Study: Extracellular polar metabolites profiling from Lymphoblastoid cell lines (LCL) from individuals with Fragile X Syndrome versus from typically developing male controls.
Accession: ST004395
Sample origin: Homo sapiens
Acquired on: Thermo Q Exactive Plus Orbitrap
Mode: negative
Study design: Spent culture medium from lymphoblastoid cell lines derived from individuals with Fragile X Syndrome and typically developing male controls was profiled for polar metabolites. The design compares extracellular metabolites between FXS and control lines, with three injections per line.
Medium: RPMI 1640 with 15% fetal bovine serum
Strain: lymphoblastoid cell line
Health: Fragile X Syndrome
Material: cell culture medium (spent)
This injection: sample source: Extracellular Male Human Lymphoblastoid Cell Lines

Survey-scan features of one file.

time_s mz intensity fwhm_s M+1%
510 174.077 8.7e4 12 -
510 199.062 8.5e4 10 -
510 133.059 8.2e4 29 -
510 191.986 8.1e4 23 -
510 166.061 7.9e4 17 -
510 211.073 7.9e4 20 -
510 255.100 7.0e4 4 -
510 158.071 6.8e4 12 -
510 240.089 5.8e4 4 -
510 253.084 5.7e4 8 -
510 305.012 5.0e4 7 -
510 341.109 4.8e4 14 -
510 252.100 4.4e4 16 -
510 188.093 4.3e4 6 -
510 473.163 7.6e4 9 18
510 453.133 7.0e4 8 13
511 146.965 2.2e5 13 -
511 153.027 1.6e5 13 -
511 321.079 5.1e4 7 -
513 172.957 6.6e4 12 -
513 115.002 5.1e4 7 -
513 322.063 7.4e4 6 -
514 300.081 1.5e5 6 9
514 228.089 1.0e5 4 -
514 404.105 9.3e4 13 12
514 234.872 8.5e4 14 -
514 310.077 6.3e4 6 -
514 336.079 6.2e4 5 -
514 236.870 6.0e4 13 -
514 203.056 4.8e4 7 -
514 316.890 4.5e4 12 -
514 153.066 4.3e4 7 -
515 314.097 8.5e4 7 -
516 161.913 9.6e4 12 -
516 334.019 5.8e4 5 -
516 239.871 4.8e4 17 -
517 231.023 2.4e5 7 -
517 105.988 1.8e5 93 -
517 192.911 1.7e5 51 -
517 85.998 1.6e5 16 -
517 273.883 8.8e4 49 -
517 208.020 8.2e4 9 -
517 242.873 5.8e4 10 -
517 74.992 5.4e4 17 -
517 196.909 4.6e4 7 -
517 272.883 4.0e5 48 -
517 243.062 6.4e4 19 -
519 324.094 1.7e5 16 -
519 146.071 1.2e5 7 -
519 170.996 9.1e4 21 -
519 138.030 8.2e4 10 -
519 528.082 7.3e4 13 -
519 96.055 6.9e4 14 -
519 205.072 6.6e4 6 -
519 441.035 5.3e4 16 14
519 257.033 8.9e4 9 -
520 359.045 2.3e5 16 15
520 394.134 1.1e5 10 18
520 286.060 1.0e5 13 6
520 145.987 9.5e4 6 -
520 78.958 6.2e4 21 -
520 216.853 6.2e4 7 -
520 338.066 5.7e4 17 -
520 128.070 5.6e4 61 -
520 266.005 4.4e4 16 -
521 173.056 1.2e5 16 -
521 228.960 6.7e4 14 -
521 506.084 4.7e4 13 -
521 245.984 4.4e4 13 -
522 488.162 1.6e5 13 -
522 339.988 1.1e5 9 13
523 191.019 2.6e5 19 -
523 382.100 1.7e5 8 20
523 350.016 1.3e5 9 -
523 337.051 1.1e5 18 -
523 540.037 1.1e5 13 -
523 184.960 7.9e4 68 -
523 371.998 7.5e4 16 -
523 357.035 6.4e4 13 -
523 105.037 6.2e4 11 -
523 185.117 5.9e4 74 -
523 146.024 5.3e4 16 -
523 248.973 5.2e4 27 -
523 562.018 5.2e4 13 -
523 90.970 4.9e4 26 -
523 226.096 4.8e4 7 -
523 140.071 4.8e4 14 -
523 240.062 4.5e4 4 -
524 181.975 3.5e5 16 -
524 147.042 3.3e5 13 -
524 139.980 2.2e5 14 -
524 247.969 1.7e5 14 -
524 82.953 8.1e4 30 -
524 353.037 7.9e4 13 -
524 203.979 5.3e4 7 -
524 327.001 5.1e4 13 -
524 327.997 4.9e4 13 -
524 331.055 4.8e4 15 -
524 346.138 4.7e4 3 -
524 317.057 4.4e4 10 -
525 316.084 1.9e5 14 17
526 349.019 3.7e5 12 -
526 243.976 3.1e5 15 9
526 297.022 2.8e5 10 12
526 371.001 2.3e5 14 -
526 351.014 1.6e5 11 -
526 77.968 1.1e5 108 -
526 219.976 1.0e5 14 -
526 161.082 9.7e4 10 -
526 186.025 9.3e4 14 -
526 164.071 8.1e4 16 -
526 177.040 7.3e4 16 -
526 110.071 6.7e4 26 -
526 220.973 6.3e4 10 -
526 198.957 6.0e4 11 -
526 331.046 5.1e4 13 -
526 323.948 7.4e4 12 16
527 132.040 3.5e5 7 -
527 215.960 2.9e5 16 -
527 267.011 1.9e5 10 6
527 202.980 1.5e5 16 -
527 247.975 1.1e5 14 -
527 372.996 1.1e5 13 10
527 72.008 9.3e4 23 -
527 265.148 9.2e4 15 9
527 98.938 8.5e4 14 -
527 225.966 6.2e4 10 -
527 144.066 6.2e4 14 -
527 432.924 5.2e4 7 -
527 254.067 5.0e4 23 -
527 250.019 4.9e4 13 12
529 99.924 4.0e5 16 -
529 95.979 3.5e5 64 -
529 96.976 2.3e5 10 -
529 186.040 1.7e5 13 -
529 101.932 1.7e5 20 -
529 119.024 1.4e5 9 -
529 866.355 1.4e5 13 72
529 210.078 1.1e5 10 -
529 174.066 1.1e5 27 -
529 158.046 9.8e4 11 -
529 146.057 9.2e4 6 -
529 129.031 9.0e4 13 -
529 201.051 8.8e4 14 -
529 138.030 8.7e4 10 -
529 199.986 8.3e4 14 -
529 164.082 7.5e4 7 -
529 158.071 6.3e4 9 -
529 213.078 6.2e4 26 -
529 84.044 5.8e4 7 -
529 578.236 5.1e4 6 -
529 115.014 4.7e4 11 -
529 313.974 4.4e4 12 -
529 577.234 6.4e4 16 138
530 175.046 3.9e5 14 -
530 267.072 1.1e5 11 23
530 138.066 1.0e5 7 -
530 134.071 9.1e4 4 -
530 150.030 8.2e4 9 -
530 200.093 7.8e4 7 -
530 191.093 7.4e4 7 -
530 366.064 7.2e4 10 -
530 166.959 6.6e4 14 -
530 224.023 6.4e4 10 -
530 97.057 6.3e4 19 -
530 204.088 5.8e4 9 -
530 113.925 5.8e4 14 -
530 350.861 5.0e4 46 -
530 162.030 4.8e4 17 -
530 170.045 4.5e4 9 -
530 300.049 4.5e4 11 -
530 344.082 9.9e4 10 10
531 132.040 3.7e5 6 -
531 335.003 1.9e5 9 -
531 132.024 1.1e5 4 -
531 84.937 7.5e4 14 -
531 173.008 6.8e4 12 -
531 336.998 6.8e4 10 12
531 358.980 5.2e4 9 -
531 94.037 4.8e4 40 -
531 141.066 4.4e4 35 -
531 180.066 4.4e4 24 -
532 356.985 1.1e5 7 -
533 115.002 3.8e5 14 -
533 111.007 2.6e5 16 -
533 274.014 5.6e4 10 -
533 133.026 5.5e4 10 -
533 231.006 4.7e4 7 -
533 357.983 4.3e4 7 -
533 323.047 1.1e5 9 11
533 345.029 5.2e4 9 -
534 112.015 2.4e5 14 -
534 125.964 2.1e5 12 -
534 274.973 1.9e5 10 -
534 232.955 1.1e5 10 -
534 330.067 8.0e4 8 -
534 144.975 6.5e4 9 -
534 94.992 4.8e4 7 -
534 229.960 4.8e4 10 -
534 99.044 4.7e4 14 -
536 160.060 2.0e5 10 -
536 206.958 1.6e5 12 -
536 212.013 1.5e5 14 -
536 239.936 6.4e4 11 -
536 380.882 5.9e4 10 -
536 169.954 4.4e4 10 -
536 322.983 5.5e4 10 10
537 207.955 2.2e5 14 -
537 320.987 1.5e5 10 -
537 114.027 8.6e4 25 -
537 143.034 5.9e4 16 -
537 377.882 4.3e4 9 -
537 342.969 9.2e4 9 -
537 329.108 4.5e4 8 -
539 154.011 3.8e5 12 -
539 309.032 7.8e4 8 -
539 274.950 5.2e4 10 -
539 259.976 4.9e4 11 -
539 331.014 6.0e4 8 -
540 217.007 1.4e5 12 -
540 212.949 1.2e5 13 -
540 194.004 1.1e5 12 -
540 316.890 8.1e4 16 -
540 271.948 5.4e4 10 -
542 96.976 2.1e5 10 -
542 234.872 1.2e5 29 -
542 161.913 1.1e5 28 -
543 118.021 2.9e5 6 -
543 240.871 1.6e5 30 -
543 237.871 1.2e5 29 -
543 238.870 1.1e5 29 -
543 261.027 4.3e4 15 -
544 122.024 1.2e5 20 -
544 158.046 1.0e5 10 -
544 166.014 8.8e4 13 -
544 239.871 7.5e4 26 -
544 202.945 5.7e4 13 -
544 158.071 5.5e4 13 -
544 264.946 5.2e4 14 -
544 190.017 4.7e4 30 -
544 97.028 4.6e4 44 -
546 157.013 3.5e5 28 -
546 112.039 3.3e5 42 -
546 282.005 8.1e4 10 -
546 242.873 7.3e4 28 -
546 228.932 6.3e4 15 -
546 156.029 6.2e4 17 -
546 154.946 5.3e4 17 -
547 145.013 2.6e5 4 -
547 178.902 1.7e5 36 -
547 404.105 9.9e4 15 25
547 197.006 7.6e4 10 -
547 216.944 7.5e4 13 -
547 236.870 6.9e4 29 -
547 90.922 5.9e4 48 -
547 80.010 4.4e4 36 -
549 103.039 1.0e5 16 -
549 246.955 9.6e4 10 -
549 196.022 8.7e4 10 -
549 275.014 5.0e4 10 -
549 184.954 4.9e4 15 -
549 296.086 4.4e4 10 -
549 274.105 3.1e5 11 -
549 323.029 4.4e4 12 10
550 99.007 3.6e5 13 -
550 146.965 2.6e5 16 -
550 253.032 1.8e5 12 8
550 172.957 1.2e5 22 -
550 162.959 9.6e4 17 -
550 256.939 9.4e4 15 -
550 119.022 8.1e4 12 -
550 296.038 6.2e4 19 -
550 110.999 4.8e4 45 -
552 96.976 1.8e5 23 -
552 196.902 1.4e5 46 -
552 143.915 9.8e4 65 -
552 134.071 9.0e4 7 -
552 162.892 6.7e4 62 -
552 196.909 5.3e4 32 -
552 122.966 4.6e4 17 -
552 606.075 4.4e4 10 -
555 174.066 1.1e5 10 -
555 161.082 1.1e5 12 -
555 225.089 1.0e5 9 -
555 191.093 8.9e4 10 -
555 211.073 7.9e4 10 -
555 203.093 7.0e4 13 -
555 142.040 6.7e4 22 -
555 170.046 5.7e4 20 -
555 235.953 5.5e4 19 -
556 206.988 5.9e4 10 -
556 258.038 5.4e4 13 -
558 166.995 1.4e5 13 -
558 150.030 9.1e4 10 -
558 90.970 5.4e4 44 -
558 229.992 8.3e4 10 -
558 313.018 5.5e4 8 -
558 450.984 4.6e4 6 -
559 121.051 4.1e5 32 -
559 136.050 3.9e5 13 -
559 133.051 3.8e5 26 -
559 130.040 3.3e5 13 -
559 147.066 2.3e5 13 -
559 93.008 2.0e5 13 -
559 172.062 1.9e5 12 -
559 173.046 1.6e5 12 -
559 187.062 1.6e5 13 -
559 133.040 1.3e5 12 -
559 146.035 1.3e5 13 -
559 214.073 1.3e5 12 -
559 158.046 1.2e5 12 -
559 210.078 1.2e5 13 -
559 152.045 8.6e4 13 -
559 166.061 8.4e4 15 -
559 120.019 8.1e4 13 -
559 365.882 8.1e4 10 -
559 162.077 8.1e4 12 -
559 135.030 7.4e4 13 -
559 174.077 7.0e4 10 -
559 366.881 6.9e4 10 -
559 200.057 6.7e4 7 -
559 89.013 6.3e4 10 -
559 169.051 6.1e4 10 -
559 158.071 6.0e4 23 -
559 205.072 6.0e4 13 -
559 137.046 5.9e4 10 -
559 204.088 5.7e4 15 -
559 232.084 5.6e4 9 -
559 176.046 5.5e4 7 -
559 135.019 5.4e4 13 -
559 367.882 5.0e4 12 -
559 203.057 4.8e4 10 -
559 218.068 4.8e4 10 -
559 176.082 4.6e4 7 -
559 227.105 4.5e4 6 -
559 227.936 1.9e5 13 -
559 362.883 5.7e4 12 -
560 368.882 1.0e5 10 7
560 300.991 9.8e4 13 -
560 429.002 6.1e4 10 14
560 226.929 6.0e4 10 -
560 240.089 5.8e4 9 -
560 245.939 5.1e4 12 -
560 201.949 4.6e4 10 -
562 88.039 3.4e5 12 -
562 523.006 1.9e5 8 15
562 407.020 7.7e4 8 -
562 556.943 6.5e4 9 41
562 251.944 5.9e4 10 -
562 156.959 5.9e4 12 -
562 233.078 4.5e4 9 -
562 501.023 2.7e5 8 17
563 151.983 3.2e5 12 -
563 100.932 2.2e5 13 -
563 534.961 1.3e5 8 37
563 544.987 9.0e4 8 17
563 240.015 7.2e4 9 -
563 204.942 6.5e4 7 -
563 74.006 5.9e4 13 -
563 219.175 5.6e4 45 -
563 115.902 4.5e4 6 -
565 185.931 3.1e5 9 -
565 117.927 3.1e5 9 -
565 132.904 2.8e5 9 -
565 251.910 2.5e5 7 -
565 338.942 2.2e5 7 13
565 141.959 2.1e5 10 -
565 276.941 1.4e5 7 -
565 262.994 6.8e4 10 -
565 202.934 5.8e4 6 -
565 117.996 5.8e4 10 -
565 258.931 4.4e4 6 -
566 358.975 2.3e5 6 10
566 191.019 1.6e5 10 -
566 193.035 1.2e5 17 -
566 380.957 9.4e4 5 -
566 124.006 5.4e4 13 -
567 478.935 6.3e4 4 -
567 456.953 5.8e4 4 -
567 261.029 4.5e4 8 -
568 303.083 2.6e5 12 -
568 274.872 2.3e5 3 -
568 216.853 9.6e4 7 -
568 328.937 5.6e4 3 -
568 392.913 4.6e4 9 -
568 294.831 4.3e4 3 -
568 336.994 3.0e5 6 7
568 490.891 4.9e4 9 -
569 229.011 4.8e4 13 -
569 296.820 3.7e5 5 20
571 103.002 7.2e4 14 -
571 447.818 6.1e4 23 -
572 198.917 1.7e5 68 -
572 213.089 1.4e5 12 -
572 163.024 9.1e4 22 -
572 212.093 8.6e4 12 -
572 446.821 7.3e4 23 -
572 556.787 4.6e4 23 -
572 144.019 4.3e4 10 -
574 149.046 1.9e5 17 -
